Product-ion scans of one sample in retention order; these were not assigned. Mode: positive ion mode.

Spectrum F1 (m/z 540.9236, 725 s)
106.952 (12%)
129.985 (11%)
134.999 (14%)
158.963 (17%)
158.981 (14%)
197.974 (16%)
200.951 (100%)
201.960 (9%)
226.952 (10%)
230.924 (7%)
247.929 (8%)
269.925 (8%)
325.051 (10%)
329.201 (10%)
385.101 (7%)
495.147 (8%)
523.449 (10%)
539.292 (10%)

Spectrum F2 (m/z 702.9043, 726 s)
158.963 (16%)
226.950 (100%)
226.997 (3%)
229.005 (2%)
294.941 (13%)
362.925 (31%)
362.980 (3%)
363.930 (2%)
430.908 (8%)
433.004 (2%)
499.270 (3%)
569.374 (2%)
585.033 (2%)
647.576 (2%)
652.788 (2%)
655.424 (2%)
665.438 (2%)

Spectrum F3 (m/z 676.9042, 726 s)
158.963 (19%)
200.951 (48%)
226.953 (22%)
265.962 (33%)
270.969 (17%)
336.924 (100%)
349.920 (21%)
362.926 (28%)
395.283 (19%)
401.928 (18%)
404.913 (68%)
404.954 (18%)
430.919 (17%)
469.938 (18%)
472.896 (57%)
473.101 (17%)
585.938 (17%)
674.618 (19%)

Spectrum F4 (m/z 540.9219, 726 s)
106.948 (9%)
132.968 (9%)
135.002 (11%)
158.962 (18%)
200.951 (100%)
226.954 (17%)
243.937 (10%)
265.954 (10%)
294.957 (8%)
332.144 (14%)
336.047 (11%)
337.007 (10%)
345.829 (10%)
379.192 (8%)
505.234 (10%)
507.289 (11%)
524.383 (9%)
539.360 (11%)

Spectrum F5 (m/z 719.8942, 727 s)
120.987 (16%)
135.007 (18%)
150.129 (19%)
174.941 (21%)
226.951 (100%)
243.942 (44%)
265.954 (20%)
315.188 (16%)
336.914 (20%)
367.064 (18%)
394.884 (17%)
446.908 (14%)
447.898 (27%)
492.817 (16%)
600.977 (17%)
607.386 (20%)
608.398 (19%)
664.822 (15%)

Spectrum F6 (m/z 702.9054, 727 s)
158.963 (7%)
226.952 (100%)
227.955 (4%)
267.131 (3%)
292.863 (3%)
294.938 (14%)
295.019 (2%)
295.947 (4%)
301.896 (3%)
352.913 (2%)
362.927 (31%)
363.923 (4%)
365.199 (3%)
430.918 (8%)
498.890 (3%)
498.939 (3%)
519.874 (4%)
699.487 (2%)

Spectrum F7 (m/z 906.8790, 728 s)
106.949 (9%)
158.961 (11%)
226.952 (58%)
240.149 (10%)
263.113 (8%)
308.118 (7%)
311.150 (8%)
362.927 (29%)
430.918 (100%)
431.920 (7%)
446.894 (12%)
481.321 (9%)
498.904 (31%)
499.910 (11%)
566.890 (37%)
567.886 (14%)
634.878 (22%)
703.883 (8%)

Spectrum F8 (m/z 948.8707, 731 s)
158.962 (16%)
200.949 (20%)
226.951 (100%)
289.173 (17%)
305.100 (17%)
378.977 (16%)
430.919 (33%)
472.900 (29%)
559.514 (16%)
608.875 (23%)
676.869 (46%)
677.892 (23%)
679.907 (18%)
744.845 (17%)
812.828 (16%)
814.829 (16%)
814.906 (21%)
846.840 (18%)

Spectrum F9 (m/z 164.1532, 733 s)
52.062 (4%)
94.081 (7%)
108.084 (7%)
116.056 (5%)
118.060 (5%)
119.058 (4%)
120.080 (8%)
121.082 (5%)
122.089 (4%)
133.079 (5%)
134.095 (54%)
135.103 (100%)
135.128 (5%)
136.104 (9%)
147.102 (5%)
148.113 (10%)
149.119 (37%)
150.123 (13%)

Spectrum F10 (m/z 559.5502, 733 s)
90.978 (23%)
140.143 (40%)
158.964 (73%)
159.972 (23%)
200.952 (26%)
216.923 (78%)
218.916 (27%)
226.951 (100%)
249.110 (27%)
356.147 (27%)
357.150 (66%)
358.157 (27%)
366.908 (22%)
434.905 (27%)
467.311 (26%)
479.400 (23%)
509.098 (24%)
524.362 (26%)

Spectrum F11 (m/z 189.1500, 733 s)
108.080 (12%)
108.902 (13%)
121.075 (14%)
134.097 (42%)
135.098 (28%)
135.946 (5%)
145.072 (19%)
146.087 (15%)
148.112 (15%)
149.119 (100%)
151.200 (15%)
157.073 (11%)
173.119 (17%)
174.989 (9%)
175.136 (20%)

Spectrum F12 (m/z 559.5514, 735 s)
135.006 (35%)
159.971 (40%)
200.952 (29%)
216.921 (44%)
217.956 (29%)
218.916 (31%)
226.951 (100%)
228.950 (35%)
230.927 (33%)
278.978 (30%)
279.114 (29%)
290.015 (40%)
292.937 (31%)
352.908 (28%)
355.080 (28%)
362.927 (28%)
366.915 (33%)
557.399 (40%)

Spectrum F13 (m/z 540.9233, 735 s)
129.981 (17%)
135.001 (32%)
158.968 (17%)
197.970 (16%)
200.951 (100%)
209.078 (17%)
226.952 (87%)
227.951 (21%)
242.925 (18%)
265.962 (18%)
268.937 (26%)
270.979 (19%)
301.995 (18%)
336.926 (65%)
338.013 (16%)
409.145 (16%)
539.359 (16%)
539.405 (17%)

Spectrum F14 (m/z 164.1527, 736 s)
87.065 (6%)
105.067 (5%)
106.067 (6%)
107.069 (4%)
107.086 (6%)
118.063 (8%)
119.068 (5%)
120.080 (20%)
121.083 (6%)
133.085 (6%)
134.095 (100%)
135.104 (87%)
136.109 (22%)
136.924 (3%)
146.094 (4%)
148.110 (15%)
149.119 (15%)
150.119 (5%)

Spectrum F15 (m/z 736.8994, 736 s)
158.966 (19%)
200.944 (16%)
226.948 (100%)
235.125 (21%)
278.931 (15%)
362.930 (38%)
363.923 (16%)
381.296 (17%)
382.298 (15%)
395.148 (16%)
422.876 (15%)
430.913 (65%)
431.927 (31%)
472.923 (15%)
530.851 (17%)
566.894 (21%)
634.891 (17%)
702.886 (15%)

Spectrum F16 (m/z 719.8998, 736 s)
158.969 (16%)
200.958 (16%)
226.950 (100%)
242.931 (20%)
313.953 (19%)
321.163 (17%)
379.920 (16%)
401.925 (18%)
430.924 (25%)
446.887 (24%)
447.912 (37%)
448.908 (16%)
515.755 (17%)
586.024 (16%)
649.724 (22%)
664.432 (16%)
717.211 (16%)
717.629 (17%)

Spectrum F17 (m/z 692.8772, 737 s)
158.970 (16%)
200.953 (20%)
208.946 (16%)
216.925 (48%)
226.949 (100%)
265.968 (19%)
294.943 (32%)
336.924 (22%)
352.908 (36%)
354.889 (16%)
362.931 (16%)
366.893 (16%)
385.185 (17%)
420.881 (19%)
511.918 (16%)
540.889 (16%)
615.566 (18%)
676.855 (18%)

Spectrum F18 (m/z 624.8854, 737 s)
200.951 (37%)
216.925 (46%)
217.930 (24%)
226.952 (100%)
227.955 (17%)
230.931 (17%)
284.917 (18%)
294.942 (21%)
298.915 (21%)
311.290 (26%)
336.855 (15%)
352.900 (20%)
355.906 (16%)
412.858 (18%)
433.337 (17%)
434.889 (16%)
502.885 (16%)
621.443 (17%)

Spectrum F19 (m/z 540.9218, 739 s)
125.132 (24%)
129.991 (36%)
135.010 (22%)
158.961 (30%)
173.078 (27%)
190.018 (17%)
197.087 (17%)
200.952 (100%)
226.953 (40%)
227.956 (24%)
243.942 (29%)
255.977 (23%)
270.970 (18%)
338.971 (21%)
362.933 (28%)
402.844 (17%)
501.442 (15%)
539.257 (17%)

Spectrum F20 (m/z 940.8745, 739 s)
158.965 (15%)
208.950 (15%)
226.951 (100%)
267.959 (18%)
278.173 (18%)
310.008 (18%)
352.907 (16%)
362.926 (37%)
430.915 (63%)
488.892 (21%)
521.343 (19%)
532.882 (18%)
634.879 (21%)
702.910 (15%)
703.871 (18%)
772.933 (16%)
838.831 (34%)
937.874 (18%)

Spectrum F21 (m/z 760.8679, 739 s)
137.053 (18%)
200.949 (33%)
216.926 (30%)
226.952 (100%)
285.937 (15%)
294.938 (26%)
298.930 (18%)
304.986 (15%)
352.895 (15%)
354.889 (25%)
362.931 (33%)
420.887 (33%)
424.850 (14%)
430.917 (26%)
472.907 (26%)
488.901 (19%)
502.923 (19%)
540.902 (13%)

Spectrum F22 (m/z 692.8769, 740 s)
200.948 (23%)
218.913 (19%)
226.951 (97%)
294.938 (29%)
312.030 (18%)
352.900 (39%)
362.928 (27%)
406.965 (19%)
412.904 (20%)
420.886 (100%)
422.882 (26%)
472.895 (30%)
489.884 (23%)
498.905 (29%)
559.186 (21%)
567.884 (22%)
611.842 (20%)
643.480 (20%)

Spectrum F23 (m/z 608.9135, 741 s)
135.009 (9%)
158.960 (15%)
197.973 (16%)
200.953 (100%)
201.952 (10%)
226.952 (26%)
242.917 (9%)
243.948 (9%)
251.166 (9%)
270.974 (24%)
291.129 (12%)
293.143 (10%)
294.941 (9%)
376.112 (13%)
404.927 (24%)
446.898 (9%)
606.413 (12%)
606.884 (12%)

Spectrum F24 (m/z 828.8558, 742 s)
158.966 (31%)
211.035 (20%)
226.950 (100%)
232.118 (18%)
270.980 (20%)
294.942 (23%)
352.894 (23%)
354.895 (22%)
355.964 (21%)
362.936 (31%)
401.933 (20%)
420.886 (53%)
422.869 (18%)
430.915 (69%)
475.011 (19%)
498.907 (23%)
556.867 (21%)
556.914 (22%)

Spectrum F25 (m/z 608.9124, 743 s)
158.963 (23%)
174.957 (14%)
199.005 (19%)
200.950 (80%)
226.950 (40%)
249.154 (14%)
265.964 (45%)
266.974 (18%)
294.948 (21%)
336.925 (100%)
337.938 (23%)
362.931 (25%)
401.394 (15%)
404.918 (55%)
406.940 (13%)
471.236 (15%)
472.902 (28%)
502.868 (14%)

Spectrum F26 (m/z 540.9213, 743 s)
106.948 (11%)
129.984 (12%)
133.981 (14%)
158.962 (19%)
197.976 (11%)
200.952 (100%)
226.115 (13%)
226.950 (40%)
265.966 (17%)
270.979 (10%)
277.141 (10%)
299.140 (16%)
318.222 (14%)
342.869 (18%)
358.872 (11%)
420.855 (15%)
446.368 (13%)
451.322 (10%)

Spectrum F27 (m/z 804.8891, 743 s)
158.962 (23%)
226.954 (100%)
242.928 (16%)
243.936 (15%)
266.176 (14%)
294.940 (15%)
362.933 (60%)
430.911 (26%)
469.946 (15%)
498.906 (26%)
530.868 (18%)
532.901 (15%)
533.871 (15%)
557.524 (18%)
566.891 (19%)
634.888 (15%)
702.891 (17%)
762.438 (15%)

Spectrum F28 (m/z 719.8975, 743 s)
158.967 (31%)
200.961 (17%)
226.952 (100%)
227.954 (24%)
228.964 (13%)
310.933 (16%)
311.938 (14%)
336.947 (15%)
362.928 (40%)
367.100 (15%)
379.919 (13%)
404.935 (14%)
414.891 (13%)
472.911 (17%)
608.899 (14%)
667.394 (14%)
717.349 (13%)
717.445 (14%)

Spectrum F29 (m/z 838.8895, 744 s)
135.003 (7%)
158.963 (8%)
212.972 (6%)
226.952 (55%)
294.941 (11%)
294.972 (6%)
362.926 (100%)
363.018 (7%)
363.926 (17%)
430.913 (90%)
431.906 (15%)
498.900 (33%)
498.974 (7%)
500.898 (7%)
500.944 (7%)
566.883 (10%)
585.250 (7%)
634.871 (12%)

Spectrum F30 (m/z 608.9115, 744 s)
129.989 (10%)
158.963 (12%)
197.972 (7%)
200.950 (100%)
226.950 (28%)
247.958 (7%)
265.965 (12%)
270.979 (6%)
294.940 (7%)
296.936 (8%)
329.256 (7%)
332.206 (7%)
336.930 (13%)
365.057 (6%)
378.920 (6%)
399.227 (7%)
447.877 (8%)
499.280 (6%)

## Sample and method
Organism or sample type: Acropora yongei
MS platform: maXis
Sample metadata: extract: 70% methanol; method: C18 UPLC, positive ESI, maXis Q-TOF; material: coral tissue extract
Data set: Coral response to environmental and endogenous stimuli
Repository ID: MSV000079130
